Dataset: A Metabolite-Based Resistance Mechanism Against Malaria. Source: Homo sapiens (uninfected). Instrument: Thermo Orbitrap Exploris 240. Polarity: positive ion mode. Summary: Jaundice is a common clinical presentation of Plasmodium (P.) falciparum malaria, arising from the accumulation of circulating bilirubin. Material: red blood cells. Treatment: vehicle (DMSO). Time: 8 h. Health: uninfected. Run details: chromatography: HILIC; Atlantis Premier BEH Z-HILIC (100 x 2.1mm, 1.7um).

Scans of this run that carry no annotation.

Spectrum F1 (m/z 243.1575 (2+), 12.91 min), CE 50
      m/z   rel_int
  52.0559     0.905
  84.0451     1.000
  84.0814     0.883
  84.7124     0.985
  86.1701     0.990
 136.4087     0.855
 228.4305     0.982

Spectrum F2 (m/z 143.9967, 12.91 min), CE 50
      m/z   rel_int
  72.0809     1.000
  96.0449     0.302
  98.0600     0.429
  98.1210     0.266

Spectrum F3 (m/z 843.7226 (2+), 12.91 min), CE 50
      m/z   rel_int
 382.2906     0.983
 711.2396     1.000
1154.6405     0.941

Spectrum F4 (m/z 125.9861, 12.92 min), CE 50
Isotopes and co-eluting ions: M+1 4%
      m/z   rel_int
  69.0881     0.189
  80.0493     0.275
  84.9597     0.400
 108.0444     1.000

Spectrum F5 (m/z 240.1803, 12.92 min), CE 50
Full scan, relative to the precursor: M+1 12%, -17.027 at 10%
      m/z   rel_int
  94.6362     0.887
 112.5510     0.830
 156.7379     1.000

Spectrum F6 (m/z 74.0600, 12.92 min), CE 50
      m/z   rel_int
  46.0651     1.000
  74.0601     0.076

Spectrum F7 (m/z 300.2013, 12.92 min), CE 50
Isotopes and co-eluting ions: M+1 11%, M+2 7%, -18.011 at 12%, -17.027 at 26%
      m/z   rel_int
  66.9196     0.836
  93.3827     0.791
 122.6360     1.000

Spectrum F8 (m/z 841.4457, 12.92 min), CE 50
      m/z   rel_int
 494.6272     0.798
 654.3463     1.000

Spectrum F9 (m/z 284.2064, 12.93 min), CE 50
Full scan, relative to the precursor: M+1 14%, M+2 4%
      m/z   rel_int
  52.1081     1.000
 164.9000     0.955
 183.1759     0.921

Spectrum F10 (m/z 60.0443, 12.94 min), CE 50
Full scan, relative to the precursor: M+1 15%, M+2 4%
      m/z   rel_int
  42.0338     0.024
  43.0178     0.376
  60.0443     1.000

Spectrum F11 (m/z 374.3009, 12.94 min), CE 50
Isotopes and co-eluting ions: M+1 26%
      m/z   rel_int
  55.0837     0.811
  65.1096     0.702
  85.3844     0.721
 186.5214     0.818
 228.4278     1.000

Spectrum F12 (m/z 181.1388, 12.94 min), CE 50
      m/z   rel_int
  41.9183     0.150
  61.0589     0.357
  74.0784     1.000
 181.1393     0.271
